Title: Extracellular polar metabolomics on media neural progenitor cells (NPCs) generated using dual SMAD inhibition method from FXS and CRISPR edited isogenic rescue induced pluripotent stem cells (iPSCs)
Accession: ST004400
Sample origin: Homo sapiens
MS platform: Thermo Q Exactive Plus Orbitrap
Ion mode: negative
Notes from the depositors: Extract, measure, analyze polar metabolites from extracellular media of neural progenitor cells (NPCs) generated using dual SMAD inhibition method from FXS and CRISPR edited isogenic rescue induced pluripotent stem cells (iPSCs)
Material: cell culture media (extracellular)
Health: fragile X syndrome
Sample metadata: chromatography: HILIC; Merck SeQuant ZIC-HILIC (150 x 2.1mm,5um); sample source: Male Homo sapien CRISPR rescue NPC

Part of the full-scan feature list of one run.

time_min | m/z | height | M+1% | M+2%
7.21 | 260.980 | 1.2e5 | - | -
7.23 | 338.085 | 1.4e5 | 12 | 10
7.23 | 74.992 | 1.2e5 | - | -
7.23 | 185.111 | 8.3e4 | - | -
7.23 | 346.879 | 1.1e5 | 15 | 48
7.25 | 94.991 | 1.1e5 | - | -
7.25 | 442.867 | 5.6e4 | 27 | 52
7.28 | 150.066 | 7.1e5 | - | -
7.28 | 93.008 | 7.1e5 | - | -
7.28 | 162.066 | 6.2e5 | - | -
7.28 | 108.019 | 6.0e5 | - | -
7.28 | 172.062 | 5.5e5 | - | -
7.28 | 173.046 | 5.5e5 | - | -
7.28 | 198.078 | 5.4e5 | - | -
7.28 | 202.073 | 5.2e5 | - | -
7.28 | 149.046 | 5.0e5 | - | -
7.28 | 144.056 | 4.9e5 | - | -
7.28 | 160.051 | 4.8e5 | - | -
7.28 | 187.062 | 4.8e5 | - | -
7.28 | 119.024 | 4.7e5 | - | -
7.28 | 213.089 | 4.4e5 | - | -
7.28 | 146.035 | 4.3e5 | - | -
7.28 | 173.082 | 4.1e5 | - | -
7.28 | 133.040 | 3.9e5 | - | -
7.28 | 214.073 | 3.7e5 | - | -
7.28 | 184.062 | 3.6e5 | - | -
7.28 | 210.078 | 3.4e5 | - | -
7.28 | 225.089 | 3.3e5 | - | -
7.28 | 201.077 | 3.2e5 | - | -
7.28 | 158.046 | 3.2e5 | - | -
7.28 | 185.082 | 2.9e5 | - | -
7.28 | 123.019 | 2.8e5 | - | -
7.28 | 161.082 | 2.8e5 | - | -
7.28 | 183.067 | 2.8e5 | - | -
7.28 | 228.089 | 2.7e5 | - | -
7.28 | 164.046 | 2.6e5 | - | -
7.28 | 147.030 | 2.4e5 | - | -
7.28 | 138.030 | 2.4e5 | - | -
7.28 | 200.093 | 2.4e5 | - | -
7.28 | 119.060 | 2.2e5 | - | -
7.28 | 212.094 | 2.1e5 | - | -
7.28 | 191.057 | 2.1e5 | - | -
7.28 | 174.066 | 2.1e5 | - | -
7.28 | 156.056 | 2.0e5 | - | -
7.28 | 94.003 | 1.9e5 | - | -
7.28 | 134.071 | 1.9e5 | - | -
7.28 | 211.073 | 1.9e5 | - | -
7.28 | 135.067 | 1.9e5 | - | -
7.28 | 162.077 | 1.9e5 | - | -
7.28 | 243.100 | 1.8e5 | - | -
7.28 | 204.088 | 1.8e5 | - | -
7.28 | 255.100 | 1.8e5 | - | -
7.28 | 229.084 | 1.7e5 | - | -
7.28 | 158.035 | 1.7e5 | - | -
7.28 | 164.082 | 1.7e5 | - | -
7.28 | 193.072 | 1.7e5 | - | -
7.28 | 199.062 | 1.7e5 | - | -
7.28 | 96.055 | 1.6e5 | - | -
7.28 | 135.019 | 1.6e5 | - | -
7.28 | 230.104 | 1.5e5 | - | -
7.28 | 241.084 | 1.5e5 | - | -
7.28 | 185.046 | 1.5e5 | - | -
7.28 | 239.105 | 1.5e5 | - | -
7.28 | 242.104 | 1.5e5 | - | -
7.28 | 297.823 | 1.5e5 | - | -
7.28 | 76.003 | 1.4e5 | - | -
7.28 | 223.073 | 1.4e5 | - | -
7.28 | 227.105 | 1.4e5 | - | -
7.28 | 201.088 | 1.3e5 | - | -
7.28 | 176.082 | 1.2e5 | - | -
7.28 | 269.116 | 1.2e5 | - | -
7.28 | 252.100 | 1.2e5 | - | -
7.28 | 213.078 | 1.1e5 | - | -
7.28 | 258.982 | 1.1e5 | - | -
7.28 | 230.916 | 9.7e4 | - | -
7.28 | 222.078 | 9.6e4 | - | -
7.28 | 264.100 | 9.4e4 | - | -
7.28 | 245.114 | 9.0e4 | - | -
7.28 | 257.116 | 9.0e4 | - | -
7.28 | 229.072 | 8.9e4 | - | -
7.28 | 231.100 | 8.7e4 | - | -
7.28 | 249.089 | 8.6e4 | - | -
7.28 | 212.057 | 8.3e4 | - | -
7.28 | 221.842 | 8.3e4 | - | -
7.28 | 267.100 | 7.8e4 | - | -
7.28 | 227.068 | 7.8e4 | - | -
7.28 | 224.057 | 7.6e4 | - | -
7.28 | 282.111 | 7.6e4 | - | -
7.28 | 281.116 | 7.4e4 | - | -
7.28 | 140.918 | 7.1e4 | - | -
7.28 | 263.105 | 7.1e4 | - | -
7.28 | 231.088 | 6.8e4 | - | -
7.28 | 256.095 | 6.7e4 | - | -
7.28 | 254.105 | 6.5e4 | - | -
7.28 | 221.067 | 6.5e4 | - | -
7.28 | 240.100 | 6.3e4 | - | -
7.28 | 96.044 | 5.9e4 | - | -
7.28 | 257.819 | 4.8e5 | - | -
7.28 | 255.822 | 4.3e5 | - | -
7.28 | 259.816 | 1.5e5 | - | -
7.28 | 299.820 | 7.9e4 | - | -
7.28 | 315.833 | 6.7e4 | - | -
7.32 | 330.862 | 3.2e5 | 21 | 104
7.32 | 170.832 | 1.7e5 | - | -
7.32 | 167.836 | 1.7e5 | - | -
7.32 | 164.835 | 1.3e5 | - | -
7.32 | 168.835 | 1.1e5 | - | -
7.32 | 408.839 | 8.2e4 | 15 | 93
7.32 | 256.879 | 6.8e4 | - | -
7.35 | 80.964 | 6.9e5 | - | -
7.35 | 133.051 | 5.6e5 | - | -
7.35 | 203.056 | 2.7e5 | - | -
7.35 | 169.833 | 2.0e5 | - | -
7.35 | 182.824 | 1.3e5 | - | -
7.35 | 253.884 | 1.3e5 | - | -
7.35 | 255.882 | 8.5e4 | - | -
7.35 | 311.045 | 8.1e4 | - | -
7.35 | 138.055 | 7.9e4 | - | -
7.35 | 193.815 | 7.6e4 | - | -
7.37 | 131.035 | 5.1e5 | - | -
7.37 | 136.032 | 2.6e5 | - | -
7.37 | 253.086 | 2.4e5 | 7 | -
7.37 | 328.169 | 1.8e5 | 19 | 33
7.37 | 210.938 | 1.6e5 | - | -
7.37 | 140.045 | 1.4e5 | - | -
7.37 | 149.035 | 1.1e5 | - | -
7.37 | 172.829 | 1.1e5 | - | -
7.37 | 113.034 | 1.0e5 | - | -
7.37 | 215.056 | 9.0e4 | - | -
7.37 | 89.036 | 7.9e4 | - | -
7.37 | 220.083 | 7.2e4 | - | -
7.37 | 122.071 | 6.9e4 | - | -
7.37 | 329.153 | 6.9e4 | - | -
7.37 | 218.033 | 5.6e4 | - | -
7.38 | 239.003 | 1.5e5 | - | -
7.38 | 417.180 | 8.1e4 | 21 | 30
7.38 | 269.014 | 6.7e4 | - | -
7.40 | 135.049 | 4.1e5 | - | -
7.40 | 212.928 | 4.0e5 | - | -
7.40 | 293.176 | 3.7e5 | 22 | -
7.40 | 260.998 | 3.1e5 | - | -
7.40 | 170.023 | 2.1e5 | - | -
7.40 | 155.910 | 2.0e5 | - | -
7.40 | 136.862 | 2.0e5 | - | -
7.40 | 157.907 | 1.7e5 | - | -
7.40 | 230.904 | 1.7e5 | - | -
7.40 | 130.956 | 1.6e5 | - | -
7.40 | 178.072 | 1.2e5 | - | -
7.40 | 94.992 | 1.1e5 | - | -
7.40 | 135.894 | 9.0e4 | - | -
7.40 | 103.998 | 8.0e4 | - | -
7.40 | 295.097 | 6.2e4 | - | -
7.40 | 262.996 | 2.5e5 | - | -
7.40 | 232.901 | 6.6e4 | - | -
7.40 | 316.981 | 5.7e4 | - | -
7.40 | 464.861 | 5.4e4 | 17 | 46
7.42 | 132.867 | 7.1e5 | - | -
7.42 | 211.931 | 5.9e5 | 13 | -
7.42 | 134.864 | 4.4e5 | - | -
7.42 | 163.839 | 4.3e5 | - | -
7.42 | 165.836 | 4.3e5 | - | -
7.42 | 138.874 | 2.5e5 | - | -
7.42 | 136.891 | 2.5e5 | - | -
7.42 | 335.902 | 1.5e5 | - | -
7.42 | 171.831 | 1.3e5 | - | -
7.42 | 134.017 | 1.3e5 | - | -
7.42 | 140.034 | 1.1e5 | - | -
7.42 | 167.833 | 1.1e5 | - | -
7.42 | 140.871 | 1.0e5 | - | -
7.42 | 257.939 | 1.0e5 | - | -
7.42 | 174.040 | 6.8e4 | - | -
7.42 | 152.034 | 6.4e4 | - | -
7.42 | 249.062 | 6.4e4 | - | -
7.42 | 336.899 | 6.2e5 | 24 | 14
7.42 | 315.905 | 7.6e4 | - | -
7.44 | 124.050 | 5.6e5 | - | -
7.44 | 82.040 | 4.7e5 | - | -
7.44 | 166.835 | 3.7e5 | - | -
7.44 | 136.876 | 2.4e5 | - | -
7.44 | 275.935 | 2.3e5 | - | -
7.44 | 114.018 | 1.9e5 | - | -
7.44 | 168.831 | 1.4e5 | - | -
7.44 | 150.041 | 1.2e5 | - | -
7.44 | 153.030 | 1.0e5 | - | -
7.44 | 112.922 | 1.0e5 | - | -
7.44 | 251.105 | 1.0e5 | - | -
7.44 | 228.064 | 6.9e4 | - | -
7.44 | 316.902 | 6.6e4 | - | -
7.44 | 161.841 | 6.0e4 | - | -
7.44 | 289.070 | 5.8e4 | - | -
7.45 | 363.023 | 6.5e5 | 14 | -
7.47 | 107.024 | 5.5e5 | - | -
7.47 | 144.869 | 4.8e5 | - | -
7.47 | 110.035 | 4.6e5 | - | -
7.47 | 125.034 | 4.2e5 | - | -
7.47 | 257.925 | 2.9e5 | - | -
7.47 | 311.912 | 2.6e5 | - | -
7.47 | 152.046 | 2.5e5 | - | -
7.47 | 166.061 | 2.2e5 | - | -
7.47 | 150.030 | 2.0e5 | - | -
7.47 | 178.061 | 1.8e5 | - | -
7.47 | 259.921 | 1.8e5 | - | -
7.47 | 290.906 | 1.7e5 | - | -
7.47 | 295.050 | 1.6e5 | - | -
7.47 | 277.931 | 1.6e5 | - | -
7.47 | 187.072 | 1.3e5 | - | -
7.47 | 217.072 | 1.2e5 | - | -
7.47 | 98.035 | 1.1e5 | - | -
7.47 | 371.009 | 8.9e4 | - | -
7.47 | 155.946 | 8.2e4 | - | -
7.47 | 108.901 | 8.2e4 | - | -
7.47 | 270.798 | 7.4e4 | - | -
7.47 | 124.970 | 6.5e4 | - | -
7.47 | 264.781 | 6.1e4 | - | -
7.47 | 257.080 | 5.4e4 | - | -
7.47 | 249.024 | 9.3e4 | - | -
7.47 | 389.019 | 8.0e4 | - | -
7.47 | 224.040 | 5.4e4 | - | -
7.49 | 131.889 | 6.1e5 | - | -
7.49 | 198.954 | 4.2e5 | - | -
7.49 | 219.051 | 3.5e5 | - | -
7.49 | 78.958 | 1.8e5 | - | -
7.49 | 217.057 | 1.7e5 | - | -
7.49 | 188.067 | 1.1e5 | - | -
7.49 | 156.042 | 1.1e5 | - | -
7.49 | 260.918 | 1.1e5 | - | -
7.49 | 294.888 | 7.8e4 | - | -
7.49 | 252.942 | 7.1e4 | - | -
7.49 | 269.901 | 5.5e4 | - | -
7.50 | 362.027 | 1.8e5 | - | -
7.50 | 510.877 | 1.2e5 | 32 | -
7.52 | 310.902 | 6.7e5 | - | -
7.52 | 364.889 | 5.8e5 | 23 | -
7.52 | 234.921 | 5.4e5 | - | -
7.52 | 346.891 | 3.5e5 | 22 | -
7.52 | 329.923 | 3.1e5 | - | -
7.52 | 207.068 | 2.9e5 | - | -
7.52 | 196.064 | 2.1e5 | - | -
7.52 | 148.863 | 1.8e5 | - | -
7.52 | 441.000 | 1.3e5 | 21 | -
7.52 | 293.891 | 1.1e5 | - | -
7.52 | 484.880 | 1.0e5 | 30 | 21
7.52 | 396.865 | 1.0e5 | 35 | 19
7.52 | 388.892 | 9.5e4 | 39 | -
7.52 | 442.867 | 9.3e4 | 28 | 59
7.52 | 268.801 | 9.1e4 | - | -
7.52 | 278.929 | 8.6e4 | - | -
7.52 | 292.892 | 5.7e5 | - | -
7.52 | 246.057 | 5.5e5 | 9 | 39
7.52 | 311.902 | 1.6e5 | - | -
7.52 | 346.879 | 1.3e5 | - | -
7.52 | 430.836 | 7.9e4 | 26 | -
7.54 | 146.866 | 6.0e5 | - | -
7.54 | 144.869 | 5.9e5 | - | -
7.54 | 287.912 | 5.9e5 | 14 | 45
7.54 | 145.061 | 4.2e5 | - | -
7.54 | 370.869 | 3.5e5 | 24 | 20
7.54 | 196.975 | 1.5e5 | - | -
7.54 | 270.899 | 1.3e5 | - | -
7.54 | 379.136 | 1.2e5 | 13 | -
7.54 | 150.886 | 1.1e5 | - | -
7.54 | 197.957 | 1.0e5 | - | -
7.54 | 174.946 | 9.7e4 | - | -
7.54 | 348.876 | 9.3e4 | - | -
7.54 | 301.099 | 8.4e4 | - | -
7.54 | 312.899 | 8.3e4 | - | -
7.54 | 219.036 | 8.2e4 | - | -
7.54 | 170.023 | 8.1e4 | - | -
7.54 | 297.004 | 6.0e4 | - | -
7.54 | 339.033 | 5.8e4 | - | -
7.54 | 347.878 | 5.8e4 | - | -
7.56 | 280.104 | 4.7e5 | 15 | -
7.56 | 268.902 | 3.1e5 | - | -
7.56 | 366.886 | 2.8e5 | 18 | 19
7.56 | 105.018 | 2.7e5 | - | -
7.56 | 197.022 | 2.2e5 | - | -
7.56 | 267.035 | 2.0e5 | - | -
7.56 | 348.888 | 1.3e5 | - | -
7.56 | 279.039 | 1.3e5 | - | -
7.56 | 223.028 | 1.2e5 | - | -
7.56 | 320.093 | 6.3e4 | - | -
7.56 | 132.041 | 6.3e4 | - | -
7.57 | 318.096 | 1.5e5 | - | -
7.59 | 128.932 | 5.1e5 | - | -
7.59 | 114.018 | 2.0e5 | - | -
7.59 | 339.087 | 1.6e5 | - | -
7.59 | 138.030 | 1.5e5 | - | -
7.59 | 183.075 | 1.2e5 | - | -
7.59 | 121.032 | 1.2e5 | - | -
7.59 | 152.883 | 1.1e5 | - | -
7.59 | 130.929 | 1.1e5 | - | -
7.59 | 96.055 | 1.1e5 | - | -
7.59 | 187.097 | 1.1e5 | - | -
7.59 | 262.784 | 1.0e5 | - | -
7.59 | 199.018 | 9.7e4 | - | -
7.59 | 295.026 | 9.4e4 | - | -
7.59 | 158.081 | 9.3e4 | - | -
7.59 | 161.841 | 8.2e4 | - | -
7.59 | 171.077 | 8.1e4 | - | -
7.59 | 154.050 | 6.6e4 | - | -
7.59 | 250.093 | 6.5e4 | - | -
7.59 | 236.077 | 5.9e4 | - | -
7.59 | 318.010 | 1.4e5 | - | -
7.61 | 283.030 | 6.6e5 | 4 | -
7.61 | 319.007 | 6.2e5 | 15 | 46
7.61 | 129.031 | 5.0e5 | 18 | -
7.61 | 191.019 | 2.7e5 | - | -
7.61 | 84.942 | 2.3e5 | - | -
7.61 | 103.002 | 1.4e5 | - | -
7.61 | 131.044 | 8.2e4 | - | -
7.61 | 266.804 | 6.9e4 | - | -
7.61 | 473.095 | 6.6e4 | - | -
7.62 | 371.137 | 1.6e5 | 21 | -
7.62 | 282.034 | 1.3e5 | - | -
7.64 | 82.945 | 2.9e5 | - | -
7.64 | 164.835 | 2.7e5 | - | -
7.64 | 167.836 | 1.3e5 | - | -
7.64 | 148.014 | 9.2e4 | - | -
7.64 | 220.083 | 7.1e4 | - | -
7.64 | 368.125 | 1.9e5 | - | -
7.66 | 81.044 | 3.7e5 | - | -
7.66 | 166.061 | 2.1e5 | - | -
7.66 | 158.046 | 2.1e5 | - | -
7.66 | 201.801 | 1.8e5 | - | -
7.66 | 215.056 | 1.8e5 | - | -
7.66 | 156.056 | 1.5e5 | - | -
7.66 | 185.082 | 1.5e5 | - | -
7.66 | 133.059 | 1.5e5 | - | -
7.66 | 174.066 | 1.4e5 | - | -
7.66 | 146.054 | 1.3e5 | - | -
7.66 | 120.019 | 1.3e5 | - | -
7.66 | 178.061 | 1.1e5 | - | -
7.66 | 92.974 | 1.1e5 | - | -
7.66 | 148.062 | 1.0e5 | - | -
7.66 | 203.093 | 1.0e5 | - | -
7.66 | 155.045 | 1.0e5 | - | -
7.66 | 169.051 | 9.7e4 | - | -
7.66 | 217.072 | 9.6e4 | - | -
7.66 | 191.093 | 9.5e4 | - | -
7.66 | 170.832 | 9.4e4 | - | -
7.66 | 167.057 | 9.3e4 | - | -
7.66 | 138.019 | 9.2e4 | - | -
7.66 | 118.003 | 8.9e4 | - | -
7.66 | 345.080 | 7.5e4 | - | -
7.66 | 158.846 | 7.1e4 | - | -
7.66 | 102.018 | 6.7e4 | - | -
7.66 | 226.084 | 5.9e4 | - | -
7.66 | 193.815 | 5.6e4 | - | -
7.68 | 74.023 | 5.0e5 | - | -
7.68 | 109.028 | 8.0e4 | - | -
7.68 | 172.035 | 7.8e4 | - | -
7.71 | 259.816 | 2.4e5 | - | -
7.71 | 174.954 | 6.3e4 | - | -
7.71 | 258.819 | 5.8e4 | - | -
7.71 | 255.822 | 6.7e5 | - | -
7.71 | 257.819 | 5.5e5 | - | -
7.71 | 221.842 | 7.0e4 | - | -
7.73 | 73.028 | 5.1e5 | - | -
7.73 | 275.000 | 4.2e5 | - | -
7.73 | 99.019 | 2.5e5 | - | -
7.73 | 135.030 | 1.9e5 | - | -
7.73 | 257.033 | 1.7e5 | - | -
7.73 | 217.018 | 1.7e5 | - | -
7.73 | 108.038 | 1.5e5 | - | -
7.73 | 96.008 | 1.5e5 | - | -
7.73 | 113.034 | 1.3e5 | - | -
7.73 | 276.997 | 1.3e5 | - | -
7.73 | 157.086 | 1.1e5 | - | -
7.73 | 165.077 | 9.6e4 | - | -
7.73 | 143.070 | 8.8e4 | - | -
7.73 | 199.061 | 8.8e4 | - | -
7.73 | 76.003 | 8.5e4 | - | -
7.73 | 251.024 | 7.5e4 | - | -
7.73 | 126.019 | 7.5e4 | - | -
7.73 | 194.905 | 6.3e4 | - | -
7.73 | 297.823 | 6.3e4 | - | -
7.73 | 303.921 | 8.4e4 | - | -
7.75 | 382.075 | 7.0e5 | - | -
7.75 | 116.070 | 6.1e5 | - | -
7.75 | 95.012 | 4.2e5 | - | -
7.75 | 239.023 | 3.5e5 | 4 | 2
7.75 | 138.066 | 1.7e5 | - | -
7.75 | 233.043 | 1.6e5 | - | -
7.75 | 94.991 | 1.2e5 | - | -
7.75 | 171.138 | 1.2e5 | - | -
7.75 | 111.055 | 1.1e5 | - | -
7.75 | 157.030 | 8.4e4 | - | -
7.75 | 89.020 | 7.6e4 | - | -
7.75 | 256.989 | 6.9e4 | - | -
7.75 | 305.918 | 6.5e4 | - | -
7.78 | 123.901 | 1.5e5 | - | -
7.78 | 370.987 | 9.1e4 | - | -
7.78 | 212.054 | 8.0e4 | - | -
7.78 | 404.057 | 9.2e4 | 14 | -
7.80 | 200.053 | 9.6e4 | - | -
7.83 | 211.075 | 6.1e5 | - | -
7.83 | 140.071 | 1.8e5 | - | -
7.83 | 212.020 | 1.7e5 | - | -
7.83 | 151.039 | 1.3e5 | - | -
7.83 | 295.103 | 1.2e5 | - | -
